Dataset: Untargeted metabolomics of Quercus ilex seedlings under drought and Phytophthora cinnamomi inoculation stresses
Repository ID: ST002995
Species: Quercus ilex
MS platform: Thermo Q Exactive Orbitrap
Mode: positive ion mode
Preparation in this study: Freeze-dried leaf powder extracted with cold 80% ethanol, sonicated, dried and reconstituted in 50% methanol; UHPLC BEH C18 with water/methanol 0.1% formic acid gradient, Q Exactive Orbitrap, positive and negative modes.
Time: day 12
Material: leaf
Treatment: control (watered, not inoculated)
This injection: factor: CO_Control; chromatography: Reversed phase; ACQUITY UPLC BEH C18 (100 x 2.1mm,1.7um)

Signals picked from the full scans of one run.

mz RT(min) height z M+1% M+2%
303.1047 2.02 1.5e6 1 12 -
116.9857 2.02 2.6e6 - - -
139.0752 2.04 1.9e6 1 10 -
129.0544 2.06 5.8e6 - - -
161.9693 2.08 1.5e6 - - -
111.0231 2.09 1.4e6 - - -
116.9857 2.10 2.8e6 - - -
177.9556 2.10 1.5e6 - - -
167.9713 2.11 1.8e6 - - -
181.9869 2.12 3.7e6 1 3 -
229.9270 2.12 1.9e6 - - -
149.0023 2.12 1.6e6 - - -
155.0336 2.13 2.0e6 1 9 -
149.9608 2.14 6.4e6 - - -
129.0544 2.14 5.9e6 - - -
102.9701 2.14 2.2e6 - - -
145.0857 2.16 3.2e6 - - -
167.0674 2.16 2.2e6 - - -
172.9767 2.18 6.3e6 - - -
429.1361 2.18 2.7e6 - - -
424.1807 2.18 1.7e6 1 19 -
197.0807 2.19 5.4e6 1 11 -
209.0806 2.19 3.8e6 1 13 -
227.0910 2.19 2.2e6 1 11 -
143.0894 2.19 1.9e6 - - -
184.9852 2.21 1.5e6 - - -
113.9635 2.21 1.4e6 - - -
116.9857 2.21 2.7e6 - - -
129.0544 2.24 5.3e6 - - -
116.9857 2.29 2.8e6 - - -
289.0914 2.34 1.4e6 1 16 -
143.9588 2.40 1.4e6 - - -
200.0916 2.46 8.7e6 1 10 -
333.1152 2.49 2.2e6 1 12 -
137.0595 2.50 1.8e6 - - -
180.0628 2.51 2.8e6 - - -
185.0418 2.53 7.5e6 1 7 -
117.0544 2.53 1.6e6 - - -
123.0438 2.53 1.8e6 - - -
175.0362 2.55 1.9e6 1 10 -
153.0544 2.55 1.6e6 1 9 -
113.0595 2.55 1.4e6 1 9 -
171.0649 2.58 3.7e6 1 9 -
355.0994 2.58 3.3e6 1 15 -
177.9920 2.61 1.5e6 - - -
303.0860 2.63 4.9e6 1 17 -
104.9632 2.63 2.6e6 - - -
347.1308 2.63 2.5e6 1 12 -
342.1155 2.63 1.6e6 - - -
157.0832 2.66 1.7e6 - - -
281.1064 2.67 3.0e6 1 12 4
141.0544 2.68 2.1e6 1 9 -
220.1178 2.68 1.2e7 1 10 -
200.0915 2.71 1.6e6 1 11 -
134.9962 2.74 2.2e6 - - -
116.9857 2.75 4.5e6 - - -
453.1385 2.77 2.2e6 1 24 5
301.0915 2.77 1.3e6 1 14 -
177.0656 2.77 1.4e6 1 10 -
437.1073 2.78 3.9e6 1 18 4
303.1047 2.80 1.7e6 1 12 -
443.1589 2.80 2.4e6 1 18 -
318.1544 2.83 1.3e6 - - -
482.1287 2.84 7.4e6 1 23 5
313.0550 2.84 6.5e6 1 14 2
487.0840 2.84 4.1e6 1 27 6
421.0759 2.84 3.1e6 1 22 -
753.1653 2.84 2.7e6 1 44 12
465.1022 2.84 2.6e6 1 22 -
770.1919 2.84 2.1e6 1 43 12
447.0915 2.84 2.0e6 1 23 -
217.1043 2.84 1.9e6 1 9 -
291.0860 2.85 3.1e6 1 17 -
169.0493 2.86 3.7e6 1 9 -
134.9963 2.86 2.3e6 - - -
167.0675 2.88 2.5e6 1 8 -
127.0752 2.88 1.7e6 - - -
145.0857 2.89 4.2e6 1 8 -
134.9963 2.90 2.5e6 - - -
225.1093 2.92 1.4e6 1 13 -
883.2070 2.96 1.7e6 1 53 16
298.1494 2.97 3.1e6 1 12 -
303.1048 2.97 6.1e6 - - -
326.1806 2.97 2.2e6 1 13 -
157.0833 2.98 4.8e6 1 6 -
595.1439 2.99 2.7e6 1 31 9
169.0467 3.01 4.1e6 1 7 -
404.1546 3.01 1.6e6 1 20 -
440.1335 3.01 1.6e6 1 26 -
332.1336 3.02 5.4e6 1 15 -
337.0889 3.02 2.1e6 1 15 -
360.1648 3.02 2.0e6 1 18 -
409.1460 3.02 1.4e6 1 21 -
129.0544 3.03 5.3e6 - - -
421.1123 3.04 2.5e6 - - -
129.0544 3.05 4.8e6 - - -
591.1490 3.05 1.6e6 1 35 -
601.1308 3.08 5.1e6 1 32 7
139.0387 3.08 4.6e6 1 9 -
347.1308 3.08 3.6e6 1 15 -
427.1018 3.08 3.3e6 1 22 -
577.1333 3.08 3.0e6 1 60 -
151.0387 3.08 2.4e6 1 9 -
271.0596 3.08 1.5e6 1 16 -
167.0700 3.08 1.4e6 - - -
229.1067 3.10 3.0e6 1 13 -
783.2385 3.11 2.0e6 1 47 13
867.2116 3.11 4.5e6 1 49 17
367.1494 3.12 6.7e6 - - -
465.1020 3.12 4.5e6 1 27 5
173.0285 3.13 4.5e6 - - -
130.0647 3.13 1.8e6 - - -
146.0598 3.14 7.3e6 1 8 -
159.0914 3.14 5.6e6 1 12 -
144.0805 3.14 4.2e6 - - -
272.1964 3.14 4.0e6 1 15 -
118.0649 3.14 4.0e6 1 9 -
132.0805 3.14 3.7e6 1 10 -
134.9962 3.14 2.8e6 - - -
409.1863 3.14 2.6e6 1 22 -
206.0943 3.14 2.2e6 - - -
102.9700 3.14 2.0e6 - - -
368.1529 3.14 1.5e6 1 15 -
170.0597 3.14 1.7e6 - - -
231.1699 3.15 3.0e6 1 13 -
175.9849 3.15 1.7e6 - - -
129.0543 3.16 4.3e6 - - -
141.0544 3.16 2.2e6 1 7 -
245.1491 3.18 1.4e6 1 15 -
421.1674 3.18 2.5e6 1 19 -
226.1910 3.18 1.4e6 - - -
134.9962 3.21 2.6e6 - - -
102.0912 3.21 5.7e6 1 6 -
102.9700 3.21 1.4e6 - - -
129.0544 3.22 4.1e6 - - -
578.1397 3.22 2.3e6 - - -
192.0653 3.22 2.2e6 - - -
404.1521 3.22 1.9e6 1 17 -
127.0388 3.23 5.9e6 - - -
289.1254 3.23 1.9e6 1 14 -
156.1017 3.24 3.2e6 1 8 -
601.1308 3.24 7.1e6 1 32 9
577.1333 3.25 3.3e6 - - -
245.0441 3.25 2.2e6 1 14 -
406.1701 3.25 1.6e6 1 19 -
135.1166 3.25 1.5e6 1 12 -
539.1864 3.25 2.3e6 1 31 7
153.1271 3.25 2.2e6 - - -
291.0859 3.26 6.2e6 1 14 -
383.0943 3.27 2.2e6 1 17 -
471.1103 3.27 2.0e6 1 18 -
466.1549 3.27 1.8e6 1 24 -
465.1572 3.28 1.9e6 - - -
247.0597 3.29 2.4e6 1 14 -
165.0544 3.29 1.7e6 - - -
157.0832 3.29 2.3e6 1 7 -
102.9701 3.29 1.5e6 - - -
227.1251 3.31 7.0e6 1 10 -
169.1221 3.31 4.7e6 1 11 -
377.1413 3.31 2.1e6 1 12 7
123.1166 3.31 1.8e6 1 10 -
356.1546 3.31 1.4e6 1 11 -
151.1115 3.31 2.1e6 1 12 -
250.2010 3.31 1.8e6 1 15 -
361.1101 3.32 5.2e6 1 13 3
753.1653 3.32 2.2e6 1 43 17
178.1336 3.33 1.7e6 1 15 -
144.0806 3.33 2.0e6 - - -
889.1940 3.33 1.4e6 1 53 16
134.9963 3.34 2.6e6 - - -
356.1910 3.34 1.9e6 1 14 -
333.1153 3.36 9.4e6 - - -
328.1598 3.36 3.5e6 - - -
102.9700 3.36 1.5e6 - - -
251.0887 3.37 4.4e6 1 13 -
134.9962 3.37 2.9e6 - - -
127.1115 3.37 1.8e6 1 10 -
311.1597 3.38 4.3e6 1 16 -
265.0679 3.38 1.5e6 1 13 -
243.0860 3.38 2.8e6 1 13 -
87.0803 3.39 4.5e6 - - -
391.1018 3.39 1.4e6 1 22 -
116.9857 3.40 7.9e6 - - -
307.1682 3.40 4.2e6 1 14 5
118.9788 3.40 3.4e6 - - -
539.1864 3.40 2.1e6 1 26 -
385.1102 3.40 1.5e6 1 17 -
116.9857 3.42 7.7e6 - - -
129.0544 3.42 4.3e6 - - -
196.0027 3.42 4.3e6 - - -
149.0119 3.42 3.8e6 - - -
209.1533 3.42 3.4e6 1 12 -
722.1729 3.42 1.9e6 2 78 -
437.1071 3.42 1.8e6 1 21 -
140.0703 3.42 1.6e6 - - -
495.1677 3.43 5.9e6 1 21 5
377.1413 3.43 4.0e6 1 17 -
429.2089 3.43 3.7e6 1 20 -
421.1673 3.43 2.2e6 - - -
136.0731 3.43 3.6e6 1 6 -
427.1204 3.43 2.1e6 1 18 -
406.1337 3.44 1.8e6 1 19 -
102.9700 3.44 1.6e6 - - -
421.1123 3.44 1.4e6 1 28 -
146.0598 3.45 2.0e6 - - -
593.1281 3.45 2.2e6 1 34 -
867.2117 3.46 9.1e6 1 49 18
324.1050 3.46 8.8e6 1 15 -
211.0573 3.46 4.4e6 1 9 -
411.0891 3.46 2.1e6 1 18 -
435.1829 3.46 1.8e6 - - -
151.1115 3.46 1.5e6 1 12 -
347.1808 3.46 3.5e6 1 18 -
375.0377 3.46 1.4e6 - - -
98.9839 3.47 8.7e6 - - -
121.0645 3.47 3.7e6 - - -
149.0118 3.47 2.4e6 - - -
292.1062 3.47 1.7e6 - - -
634.0757 3.48 2.2e6 - - -
487.1778 3.48 1.6e6 1 24 -
408.0497 3.48 1.4e6 1 27 -
455.0982 3.48 3.0e6 2 40 -
391.0105 3.48 1.9e6 1 15 35
307.1672 3.48 1.4e6 - - -
118.0860 3.49 5.7e6 - - -
293.4490 3.49 2.1e6 - - -
73.0646 3.49 2.0e6 - - -
235.0933 3.49 1.4e6 - - -
599.1138 3.49 1.4e6 1 28 -
135.0438 3.49 1.4e6 - - -
165.0543 3.49 7.7e6 1 13 -
153.0543 3.49 7.4e6 1 8 -
258.1696 3.49 5.2e6 1 14 -
361.1097 3.49 3.3e6 1 18 -
121.0645 3.49 3.1e6 1 10 -
383.0942 3.49 2.4e6 1 19 -
292.0721 3.49 2.3e6 - - -
427.1013 3.49 1.4e6 - - -
579.1488 3.50 1.2e7 1 36 -
213.1118 3.50 1.1e7 1 16 -
273.0754 3.50 5.4e6 1 15 -
72.7703 3.50 3.1e6 - - -
288.7506 3.50 2.1e6 - - -
132.9580 3.50 1.9e6 - - -
119.0489 3.50 1.9e6 - - -
581.1651 3.50 1.8e6 1 28 -
603.1461 3.50 1.7e6 1 46 -
503.1907 3.50 1.4e6 1 38 -
207.0648 3.50 1.4e6 - - -
111.0438 3.51 2.7e6 1 10 -
156.1016 3.51 2.5e6 1 10 -
354.1174 3.51 2.4e6 1 22 -
151.0386 3.51 2.0e6 - - -
391.1569 3.51 1.8e6 - - -
147.0437 3.52 8.7e6 1 9 -
359.1304 3.52 3.0e6 - - -
116.9856 3.52 5.5e6 - - -
132.9580 3.52 2.2e6 - - -
339.1069 3.53 3.9e6 1 18 -
164.9842 3.53 2.7e6 - - -
361.0885 3.53 1.7e6 1 20 -
227.1249 3.53 4.9e6 1 9 -
187.1325 3.53 1.8e6 1 13 -
346.1854 3.54 4.5e6 1 20 -
389.1773 3.54 2.6e6 - - -
169.1220 3.54 2.4e6 1 15 -
318.1543 3.54 1.1e7 1 16 2
323.1096 3.54 7.2e6 1 15 -
116.9856 3.54 7.2e6 - - -
453.1384 3.54 2.8e6 1 22 -
405.1724 3.54 2.0e6 - - -
305.0650 3.55 2.2e6 1 16 -
285.0940 3.55 2.1e6 - - -
179.0700 3.55 1.9e6 1 14 -
375.1642 3.55 1.4e6 1 20 -
460.2017 3.55 1.3e6 1 19 -
134.9962 3.55 2.7e6 - - -
331.1018 3.55 2.6e6 1 17 -
137.0595 3.56 3.7e6 - - -
239.1484 3.56 1.4e6 - - -
261.1305 3.56 2.4e6 1 9 -
129.0543 3.57 3.8e6 - - -
415.1203 3.57 1.7e6 1 18 -
163.0750 3.59 3.3e6 1 11 -
507.1675 3.59 1.9e6 1 22 11
395.1442 3.60 3.9e6 1 20 -
131.0489 3.60 1.8e6 1 10 -
102.9700 3.60 1.5e6 - - -
449.1409 3.60 1.4e6 1 22 -
227.0910 3.60 3.7e6 1 11 -
361.1099 3.60 2.7e6 1 14 -
159.0128 3.60 1.4e6 - - -
102.9700 3.62 1.5e6 - - -
395.1306 3.64 2.6e6 1 17 -
193.0857 3.64 1.8e6 1 12 -
390.1744 3.64 1.4e6 1 19 -
581.1645 3.65 7.1e6 1 32 8
563.1540 3.65 1.1e7 1 33 7
427.1567 3.66 3.4e6 1 18 -
134.9962 3.66 3.3e6 - - -
172.9766 3.67 1.7e6 - - -
442.1490 3.67 1.6e6 1 28 -
357.2854 3.67 4.2e6 1 19 -
383.1306 3.68 2.4e6 1 18 -
163.0750 3.69 1.7e6 1 11 -
207.0624 3.69 1.6e6 - - -
183.0649 3.69 1.5e6 - - -
302.1230 3.70 1.4e6 - - -
227.1249 3.71 3.1e6 1 10 -
429.2089 3.71 1.3e7 1 21 3
305.0651 3.71 2.7e6 1 17 -
121.1009 3.71 1.5e6 - - -
595.1437 3.72 4.7e6 1 33 9
424.2533 3.72 1.4e6 1 24 -
169.0492 3.72 9.6e6 1 9 -
375.1068 3.73 2.0e6 1 22 -
281.1468 3.73 4.1e6 1 13 -
259.1649 3.73 3.2e6 1 14 -
342.1754 3.74 3.7e6 1 15 -
391.1568 3.74 2.6e6 - - -
209.0805 3.76 6.1e6 1 13 -
420.1493 3.76 5.1e6 1 21 -
227.0910 3.76 4.3e6 1 13 -
107.0489 3.76 3.4e6 1 9 -
385.1122 3.76 3.0e6 1 20 -
243.1699 3.76 2.9e6 1 12 -
265.1518 3.76 1.9e6 1 13 -
181.9868 3.76 1.8e6 - - -
167.0700 3.76 6.2e6 1 10 -
425.1047 3.76 5.4e6 1 18 3
244.1540 3.76 4.4e6 1 13 -
221.0782 3.77 1.3e7 1 10 -
199.0962 3.77 8.3e6 1 11 -
323.0733 3.77 4.5e6 1 16 -
405.1724 3.77 2.9e6 1 17 -
346.1491 3.77 4.5e6 1 16 -
351.1045 3.77 3.9e6 1 13 -
441.1360 3.77 3.3e6 1 19 -
883.2066 3.77 1.6e6 1 48 19
134.9962 3.78 3.4e6 - - -
154.0860 3.78 2.9e6 1 9 -
162.0546 3.78 2.2e6 - - -
294.1784 3.78 3.1e6 1 15 -
272.1964 3.78 2.6e6 1 14 -
209.1533 3.79 1.1e7 1 13 -
267.1563 3.79 1.8e6 1 13 -
326.1206 3.79 9.7e6 1 13 2
137.0595 3.79 3.4e6 1 9 -
123.0438 3.79 2.0e6 1 8 -
349.1963 3.79 1.9e6 1 16 -
321.1652 3.79 1.7e6 - - -
142.0860 3.79 1.7e6 - - -
601.1307 3.79 1.6e6 1 34 -
593.1281 3.79 1.4e6 1 34 -
479.1727 3.81 1.1e7 1 19 5
507.1101 3.81 4.5e6 1 23 5
134.9962 3.81 3.4e6 - - -
457.1908 3.81 1.5e6 1 21 -
421.1122 3.81 1.4e6 1 21 -
345.1150 3.82 2.4e6 1 14 -
217.0968 3.82 2.3e6 1 14 -
443.1516 3.83 6.9e6 1 19 3
349.0889 3.83 2.4e6 1 19 -
165.0543 3.83 2.8e6 1 10 -
213.1119 3.84 1.5e6 1 13 -
205.1220 3.84 5.4e6 1 14 -
223.1325 3.84 2.5e6 1 13 -
179.0699 3.85 2.2e6 1 12 -
147.0438 3.85 5.9e6 1 9 -
229.1406 3.85 2.9e6 1 12 -
393.0785 3.85 1.8e6 1 18 -
167.0700 3.86 1.8e6 1 11 -
199.0574 3.86 6.5e6 1 8 -
131.0700 3.86 1.4e6 - - -
229.1067 3.86 1.4e6 1 12 -
134.9962 3.87 3.5e6 - - -
509.1833 3.87 1.6e6 1 22 -
251.0885 3.87 1.5e6 1 13 -
438.1023 3.88 1.9e6 1 18 -
455.1515 3.88 1.7e6 1 26 -
391.1931 3.88 1.5e6 1 20 -
385.1462 3.88 1.7e6 1 15 -
305.0651 3.89 1.9e6 1 18 -
261.0865 3.89 1.4e6 1 13 -
867.2117 3.89 1.1e7 1 51 14
267.1562 3.89 2.2e6 1 13 -
401.1412 3.89 2.0e6 1 16 -
367.1680 3.89 1.4e6 1 21 -
406.1102 3.90 5.8e6 1 18 3
222.0757 3.90 5.6e6 1 12 -
227.1249 3.91 4.1e6 1 11 -
209.0806 3.91 3.4e6 1 11 -
317.1015 3.91 2.7e6 1 18 -
187.1325 3.91 1.9e6 1 12 -
116.9857 3.91 1.1e7 - - -
125.0387 3.91 3.1e6 - - -
493.1671 3.91 3.0e6 1 26 -
227.0910 3.91 1.5e6 1 14 -
156.1017 3.92 2.9e6 1 8 -
179.0335 3.93 1.4e6 - - -
